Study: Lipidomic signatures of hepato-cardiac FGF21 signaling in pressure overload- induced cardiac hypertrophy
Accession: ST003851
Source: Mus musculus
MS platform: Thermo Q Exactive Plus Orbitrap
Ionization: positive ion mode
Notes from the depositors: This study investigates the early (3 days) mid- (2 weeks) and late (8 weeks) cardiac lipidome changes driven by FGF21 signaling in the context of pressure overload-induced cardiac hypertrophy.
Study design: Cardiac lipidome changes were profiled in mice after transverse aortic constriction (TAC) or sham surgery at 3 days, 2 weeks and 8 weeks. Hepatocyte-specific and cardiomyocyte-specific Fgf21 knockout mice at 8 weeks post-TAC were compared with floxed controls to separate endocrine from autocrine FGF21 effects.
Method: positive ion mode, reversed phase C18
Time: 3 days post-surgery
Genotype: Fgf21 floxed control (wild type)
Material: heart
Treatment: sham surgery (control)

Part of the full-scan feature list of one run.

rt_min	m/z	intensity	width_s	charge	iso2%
2.27	430.3643	7.9e4	3	-	-
2.28	510.4370	7.2e4	5	-	-
2.33	678.4701	7.7e4	9	1	-
2.34	476.3949	7.1e4	4	-	-
2.35	623.5727	1.7e5	5	1	-
2.35	239.2247	9.0e4	51	-	-
2.38	484.4364	1.4e5	4	-	-
2.40	695.5575	1.0e5	5	1	-
2.40	348.2818	7.5e4	4	-	-
2.44	452.3866	8.0e4	5	-	-
2.47	503.8585	8.1e4	5	2	-
2.49	930.4273	1.1e5	4	1	-
2.49	885.3685	9.5e4	4	1	-
2.49	902.3953	8.5e4	4	1	-
2.50	328.3211	6.6e5	5	1	-
2.50	525.8719	1.8e5	5	2	-
2.50	544.3925	1.4e5	5	1	-
2.50	558.4080	9.6e4	5	-	-
2.54	340.3936	2.9e5	5	1	-
2.56	695.5576	9.2e4	5	1	-
2.59	478.4105	1.8e5	5	1	-
2.59	450.3790	7.8e4	5	-	-
2.60	455.3344	1.8e5	5	-	-
2.60	574.3850	1.2e5	7	1	-
2.60	415.3418	1.0e5	5	-	-
2.60	310.3102	8.1e4	4	-	-
2.61	284.2945	2.1e5	5	1	-
2.63	512.3952	8.3e4	5	-	-
2.64	466.3681	8.0e5	4	1	-
2.64	454.4256	1.8e5	5	1	-
2.64	396.4563	7.4e4	7	-	-
2.65	456.4049	4.9e5	9	1	-
2.66	578.4184	1.3e5	7	1	-
2.66	525.8719	8.1e4	6	2	-
2.69	211.1936	1.7e5	51	-	-
2.70	628.1955	4.1e5	5	1	31
2.70	482.4205	1.4e5	9	1	-
2.70	656.2266	1.2e5	5	1	-
2.72	458.4721	3.6e5	5	1	-
2.72	225.2090	2.0e5	41	-	-
2.74	598.4108	2.3e5	5	1	-
2.77	468.4414	2.2e5	5	1	-
2.78	778.5024	8.5e4	7	1	-
2.82	659.4822	7.8e4	5	2	-
2.86	836.5448	9.5e4	12	1	-
2.87	637.4693	9.0e4	5	2	-
2.87	276.2685	8.4e4	5	-	-
2.91	450.4308	9.6e5	5	1	-
2.91	468.4415	1.5e5	6	-	-
2.91	618.4292	9.5e4	3	-	-
2.91	615.4562	8.2e4	5	2	-
2.92	195.1228	1.7e5	6	-	-
2.92	511.2561	9.7e4	7	-	-
2.92	788.5446	7.7e4	8	1	-
2.92	330.3366	7.6e4	183	-	-
2.95	443.2683	6.5e5	7	1	-
2.95	770.5364	6.4e5	5	1	-
2.95	746.5964	6.3e5	5	-	-
2.95	801.5772	5.4e5	5	1	-
2.95	185.9835	4.2e5	16	-	-
2.95	742.6374	3.7e5	4	-	-
2.95	838.5603	3.4e5	6	1	-
2.95	175.9546	2.8e5	5	-	-
2.95	453.2538	2.7e5	7	1	-
2.95	427.2907	2.6e5	7	1	-
2.95	437.1937	2.3e5	5	-	-
2.95	184.9856	2.2e5	8	-	-
2.95	763.5665	2.2e5	5	-	-
2.95	174.9568	2.0e5	5	-	-
2.95	818.5673	1.6e5	4	-	-
2.95	202.9736	1.1e5	5	-	-
2.95	460.2585	1.1e5	5	-	-
2.95	792.5182	1.0e5	5	1	-
2.95	290.1596	9.5e4	7	-	-
2.95	785.6000	9.4e4	5	-	-
2.95	754.5026	9.0e4	5	-	-
2.95	741.5829	8.5e4	4	-	-
2.95	790.5605	8.2e4	4	-	-
2.95	791.5477	8.2e4	4	-	-
2.95	870.5497	8.1e4	17	1	-
2.95	201.9758	8.0e4	5	-	-
2.95	274.1645	8.0e4	267	-	-
2.95	786.6025	7.8e4	5	-	-
2.95	300.1442	7.4e4	271	-	-
2.95	463.3376	7.2e4	5	-	-
2.96	359.3155	8.6e5	5	1	-
2.96	769.6484	7.6e5	5	1	9
2.96	341.3048	6.4e5	5	1	-
2.96	376.3422	3.4e5	6	1	-
2.96	768.6518	1.7e5	5	-	-
2.96	229.2274	1.6e5	7	-	-
2.96	290.2685	1.0e5	273	-	-
2.96	382.3313	8.9e4	6	-	-
2.96	186.9810	8.6e4	9	-	-
2.96	593.4428	7.9e4	5	2	-
2.98	783.6640	7.1e5	7	1	10
2.98	782.6674	1.5e5	6	-	-
2.98	846.5659	1.2e5	19	1	-
2.99	844.5493	1.1e5	10	1	-
3.01	571.4298	1.0e5	5	2	-
3.02	336.3256	7.1e4	7	-	-
3.04	436.3422	1.8e6	5	1	-
3.04	450.3577	1.2e6	5	1	-
3.04	413.2662	5.0e5	5	1	-
3.04	464.3736	3.1e5	5	1	-
3.04	549.4164	1.2e5	5	2	-
3.06	478.3892	1.4e6	5	1	-
3.06	492.4048	1.0e6	5	1	-
3.09	394.3678	3.2e5	5	1	-
3.09	539.4424	1.2e5	4	-	-
3.09	527.4035	1.0e5	4	2	-
3.12	195.1227	1.5e5	6	-	-
3.12	566.4180	8.0e4	6	-	-
3.13	371.3152	5.0e5	5	1	-
3.13	416.3732	2.5e5	5	1	-
3.13	430.3890	1.8e5	6	1	-
3.13	505.3896	9.9e4	4	-	-
3.13	538.4231	9.9e4	7	-	-
3.13	766.5021	9.2e4	5	1	-
3.13	410.4718	7.9e4	4	-	-
3.15	470.4194	1.2e5	9	1	-
3.16	483.4148	7.8e4	3	-	-
3.17	494.3600	2.1e5	6	1	-
3.17	489.8702	1.0e5	3	2	-
3.17	483.3762	8.0e4	3	-	-
3.18	486.3553	1.3e5	136	1	-
3.19	195.1226	1.5e5	13	-	-
3.20	667.4605	1.5e5	5	2	-
3.20	800.6461	1.2e5	3	-	-
3.23	722.4317	1.4e6	4	1	-
3.23	666.3691	1.0e6	4	1	-
3.23	680.3844	6.5e5	4	1	-
3.23	621.3112	6.0e5	4	1	-
3.23	638.3378	4.6e5	4	-	-
3.23	679.3642	3.8e5	4	-	-
3.23	694.4002	1.7e5	4	-	-
3.25	858.5285	8.9e4	4	-	-
3.25	354.3365	8.1e4	5	-	-
3.27	822.5652	3.3e5	4	1	-
3.27	225.2090	2.4e5	48	-	-
3.27	693.5782	1.3e5	4	-	-
3.28	486.5033	4.5e5	6	1	-
3.30	820.5490	3.5e5	5	1	-
3.30	458.4203	3.2e5	4	1	-
3.31	756.6196	2.1e5	4	-	-
3.31	844.6722	8.2e4	4	-	-
3.32	560.4230	1.8e5	4	-	-
3.32	526.4103	1.0e5	4	-	-
3.34	490.4252	2.6e5	6	1	-
3.34	411.3439	1.4e5	3	-	-
3.34	651.6032	1.0e5	4	-	-
3.34	574.4386	9.3e4	3	-	-
3.35	662.4098	1.2e5	3	-	-
3.35	468.3898	1.1e5	31	-	-
3.35	290.2836	1.0e5	4	-	-
3.35	312.3254	8.1e4	3	-	-
3.35	676.4259	8.1e4	3	-	-
3.35	575.3050	7.2e4	3	-	-
3.36	759.5647	9.0e5	4	1	27
3.36	881.5890	8.0e4	4	1	-
3.37	450.3937	8.7e4	4	-	-
3.39	195.1227	1.4e5	11	-	-
3.40	780.5178	8.9e4	5	1	-
3.41	512.4677	8.2e4	3	-	-
3.42	211.1934	2.1e5	101	-	-
3.42	576.4187	1.3e5	4	-	-
3.44	712.5940	3.7e5	4	1	-
3.44	800.6463	1.0e5	5	1	-
3.45	546.4082	2.9e5	3	1	-
3.45	584.4527	1.7e5	3	1	-
3.45	560.4236	1.5e5	3	-	-
3.45	459.3027	8.6e4	4	-	-
3.45	227.2060	8.6e4	48	-	-
3.45	504.3607	8.1e4	3	-	-
3.46	804.5533	7.2e4	11	-	-
3.48	822.5647	5.9e5	10	1	13
3.48	458.4204	1.5e5	5	-	-
3.49	820.5488	6.8e5	7	1	-
3.49	838.5594	3.5e5	10	1	-
3.51	749.5458	8.6e4	4	-	-
3.53	385.2732	1.7e6	5	1	-
3.53	884.5434	1.3e6	5	1	16
3.53	889.4988	4.4e5	5	1	14
3.53	867.5169	2.5e5	5	1	-
3.53	912.5747	2.1e5	5	1	-
3.53	926.5902	1.3e5	4	1	-
3.53	911.4807	1.3e5	4	1	-
3.53	954.6214	1.1e5	4	-	-
3.53	968.6370	1.1e5	4	1	-
3.53	849.5067	8.2e4	4	-	-
3.55	580.4336	8.1e5	6	1	6
3.55	702.2136	5.3e5	3	1	35
3.55	774.5642	2.2e5	6	1	-
3.55	730.2446	8.5e4	3	-	-
3.55	759.5636	8.2e4	3	-	-
3.57	497.4672	1.8e6	4	1	-
3.57	410.3623	1.2e6	4	1	-
3.57	511.4831	8.6e5	4	1	-
3.57	455.4202	5.8e5	4	1	-
3.57	469.4360	3.3e5	4	1	-
